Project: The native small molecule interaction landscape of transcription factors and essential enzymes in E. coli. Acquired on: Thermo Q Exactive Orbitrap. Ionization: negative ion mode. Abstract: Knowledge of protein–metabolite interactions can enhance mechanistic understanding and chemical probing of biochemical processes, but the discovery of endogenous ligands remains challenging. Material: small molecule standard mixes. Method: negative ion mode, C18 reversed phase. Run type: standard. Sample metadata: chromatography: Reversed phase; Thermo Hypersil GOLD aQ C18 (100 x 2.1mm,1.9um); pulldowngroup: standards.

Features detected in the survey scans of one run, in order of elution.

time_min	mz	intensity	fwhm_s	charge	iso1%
2.36	161.047	7.7e4	5	-	-
2.36	474.990	6.7e4	4	-	-
2.36	563.066	6.3e4	4	-	-
2.36	340.976	6.0e4	6	-	-
2.36	519.084	5.3e4	5	-	-
2.36	455.993	5.2e4	8	-	-
2.36	466.014	4.8e4	7	-	-
2.36	374.016	4.7e4	9	-	-
2.36	512.942	4.4e4	4	-	-
2.36	612.909	4.3e4	5	-	-
2.36	483.107	3.9e4	6	-	-
2.36	420.021	3.5e4	8	-	-
2.36	356.027	3.3e4	7	-	-
2.36	189.042	3.1e4	7	-	-
2.36	160.039	3.0e4	11	-	-
2.36	471.963	2.9e4	10	-	-
2.36	787.992	2.9e4	4	-	-
2.36	467.143	2.8e4	5	-	-
2.36	592.938	2.8e4	4	-	-
2.36	466.975	2.7e4	5	-	-
2.36	539.944	2.7e4	7	-	-
2.36	425.958	2.7e4	7	-	-
2.36	331.977	2.6e4	9	-	-
2.36	370.007	2.4e4	7	-	-
2.36	503.974	2.3e4	6	-	-
2.36	368.007	2.3e4	6	-	-
2.36	310.022	2.3e4	7	-	-
2.36	518.929	2.2e4	5	-	-
2.36	386.039	2.1e4	6	-	-
2.36	317.124	1.9e4	23	-	-
2.36	435.874	1.8e4	9	-	-
2.36	371.005	1.8e4	4	-	-
2.36	615.927	1.7e4	6	-	-
2.36	191.107	1.5e4	8	-	-
2.36	176.070	1.5e4	7	-	-
2.36	156.894	1.5e4	22	-	-
2.36	342.973	1.5e4	7	-	-
2.36	311.974	1.5e4	13	-	-
2.36	289.024	1.3e4	9	-	-
2.36	417.989	1.3e4	6	-	-
2.36	168.831	1.2e4	14	-	-
2.36	255.065	1.1e4	6	-	-
2.37	608.916	1.2e5	6	1	26
2.37	163.063	1.1e5	7	-	-
2.37	793.018	1.1e5	4	-	-
2.37	795.015	9.2e4	4	-	-
2.37	290.064	8.8e4	7	1	18
2.37	287.056	8.6e4	7	-	-
2.37	496.929	8.4e4	4	1	36
2.37	561.069	7.6e4	4	-	-
2.37	476.987	7.3e4	4	-	-
2.37	514.937	6.7e4	6	-	-
2.37	516.932	6.6e4	6	-	-
2.37	494.931	6.2e4	4	-	-
2.37	482.952	6.2e4	4	-	-
2.37	702.043	5.6e4	5	-	-
2.37	704.040	5.4e4	4	-	-
2.37	594.934	4.9e4	5	-	-
2.37	791.021	4.9e4	4	-	-
2.37	158.152	4.7e4	4	-	-
2.37	420.009	4.5e4	7	-	-
2.37	308.056	3.9e4	7	-	-
2.37	347.949	3.7e4	4	-	-
2.37	396.793	3.2e4	5	-	-
2.37	510.996	3.2e4	4	-	-
2.37	363.024	3.1e4	4	-	-
2.37	384.915	3.0e4	8	-	-
2.37	297.997	3.0e4	9	-	-
2.37	439.013	3.0e4	4	-	-
2.37	394.797	2.9e4	4	-	-
2.37	409.987	2.8e4	8	-	-
2.37	508.999	2.6e4	4	-	-
2.37	158.147	2.5e4	4	-	-
2.37	659.070	2.5e4	4	-	-
2.37	500.924	2.4e4	4	-	-
2.37	350.948	2.3e4	5	-	-
2.37	531.974	2.3e4	6	-	-
2.37	397.208	2.0e4	4	-	-
2.37	515.996	2.0e4	8	-	-
2.37	166.013	2.0e4	12	-	-
2.37	446.682	1.8e4	7	-	-
2.37	331.082	1.8e4	5	-	-
2.37	453.959	1.6e4	6	-	-
2.37	280.023	1.6e4	7	-	-
2.37	287.114	1.5e4	78	-	-
2.37	349.947	1.5e4	6	-	-
2.37	485.968	1.2e4	6	-	-
2.37	243.087	1.0e4	22	-	-
2.39	205.991	4.3e4	85	-	-
2.39	382.918	3.5e4	8	-	-
2.39	280.035	3.1e4	8	-	-
2.39	497.055	2.9e4	4	-	-
2.39	236.991	2.6e4	9	-	-
2.39	298.942	2.6e4	9	-	-
2.39	325.000	2.1e4	9	-	-
2.39	227.092	2.1e4	69	-	-
2.39	273.040	2.0e4	11	-	-
2.39	161.023	1.9e4	4	-	-
2.39	154.897	1.9e4	10	-	-
2.39	169.086	1.8e4	23	-	-
